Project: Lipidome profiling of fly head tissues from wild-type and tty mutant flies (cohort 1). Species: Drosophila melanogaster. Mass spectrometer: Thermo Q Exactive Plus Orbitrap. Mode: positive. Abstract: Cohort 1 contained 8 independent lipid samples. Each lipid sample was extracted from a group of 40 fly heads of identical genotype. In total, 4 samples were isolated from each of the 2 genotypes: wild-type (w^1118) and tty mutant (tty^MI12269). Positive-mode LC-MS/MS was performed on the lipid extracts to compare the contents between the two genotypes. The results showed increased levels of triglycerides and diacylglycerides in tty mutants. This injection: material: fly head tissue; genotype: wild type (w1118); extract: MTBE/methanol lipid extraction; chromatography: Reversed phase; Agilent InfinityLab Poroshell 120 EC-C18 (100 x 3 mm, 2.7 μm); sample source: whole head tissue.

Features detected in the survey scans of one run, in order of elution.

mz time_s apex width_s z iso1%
376.342 617 1.5e5 12 - -
530.457 617 1.2e5 13 - -
451.318 618 3.3e5 24 1 35
408.368 618 1.4e5 15 - -
375.310 618 6.8e4 11 - -
474.394 618 1.0e5 14 1 30
625.365 618 6.5e4 17 - -
546.353 619 2.6e5 15 1 28
383.331 619 1.2e5 18 1 35
442.389 619 1.1e5 14 - -
311.164 619 7.9e4 10 1 25
669.332 619 7.3e4 14 1 42
516.441 619 1.4e5 16 - -
330.300 619 9.3e4 20 - -
412.329 620 1.7e5 25 - -
307.274 620 8.0e4 20 - -
499.339 621 2.2e5 12 - -
500.343 622 7.8e4 11 - -
443.352 623 3.4e5 12 1 33
354.337 623 1.5e5 27 - -
305.248 623 1.2e5 13 - -
425.341 623 7.2e4 13 - -
411.326 624 5.1e5 26 - -
366.277 624 6.5e4 11 - -
504.461 624 7.4e4 13 - -
394.345 624 7.2e4 12 - -
648.424 625 9.8e4 14 - -
371.101 625 7.5e4 13 - -
494.173 625 7.1e4 13 1 30
399.326 625 6.7e4 15 - -
963.641 626 1.2e5 8 1 66
985.624 626 6.9e4 8 1 46
526.288 626 3.2e5 14 - -
503.457 626 1.8e5 17 - -
464.314 626 1.1e5 11 - -
520.280 626 1.1e5 11 1 33
326.305 627 8.5e4 11 1 26
332.280 627 7.8e4 13 - -
408.360 627 7.9e4 11 - -
527.292 628 8.7e4 14 - -
638.337 628 7.7e4 11 - -
522.213 629 7.4e4 10 - -
445.331 630 2.4e5 13 1 28
467.313 631 1.4e5 20 - -
708.415 631 9.6e4 15 - -
368.339 631 8.7e4 23 - -
628.472 631 7.4e4 11 - -
476.374 631 6.9e4 12 - -
621.311 632 6.3e5 14 1 36
563.349 632 4.4e5 11 1 32
411.304 632 2.3e5 10 1 26
321.240 632 1.5e5 15 - -
722.431 632 9.3e4 15 - -
666.368 632 5.9e4 14 - -
643.293 632 5.8e4 16 - -
323.196 633 2.1e5 11 1 20
317.188 633 1.7e5 11 - -
462.357 633 1.4e5 12 - -
369.240 634 7.6e4 11 1 26
349.314 634 1.1e5 12 - -
379.262 634 6.0e4 13 - -
367.336 635 2.7e5 23 - -
628.195 635 7.1e4 12 1 47
508.340 635 2.2e5 13 - -
383.162 635 8.9e4 11 1 30
374.307 635 8.5e4 14 - -
313.159 635 5.9e4 9 - -
348.275 636 1.5e5 15 1 21
309.164 636 9.1e4 11 - -
436.342 636 5.9e4 15 1 32
348.311 637 5.5e5 12 - -
361.180 637 4.1e5 10 1 26
431.352 637 1.3e5 13 - -
399.136 637 8.1e4 9 1 24
395.331 637 6.0e5 12 1 29
509.344 637 7.0e4 11 - -
343.169 638 3.8e5 11 1 28
377.320 638 2.1e5 14 1 32
329.190 638 7.8e4 10 - -
331.169 638 7.4e4 9 1 31
443.316 638 2.8e5 13 1 37
349.237 639 2.3e5 14 1 24
304.261 641 3.1e5 17 1 19
303.289 641 1.9e5 12 1 19
375.305 641 1.8e5 14 1 34
343.284 641 7.6e4 11 - -
358.332 642 6.6e4 24 1 22
309.279 642 1.2e5 17 - -
320.316 642 8.5e4 13 1 22
554.382 643 1.3e5 15 1 30
314.305 643 8.6e4 18 - -
404.159 643 7.8e4 12 - -
926.428 643 6.6e4 13 - -
439.378 643 6.8e4 14 - -
457.408 644 6.3e5 13 1 15
364.344 645 2.4e5 11 1 24
346.332 645 7.3e4 28 - -
405.278 645 6.7e4 13 - -
499.295 645 6.0e4 23 - -
339.289 646 6.3e5 17 1 24
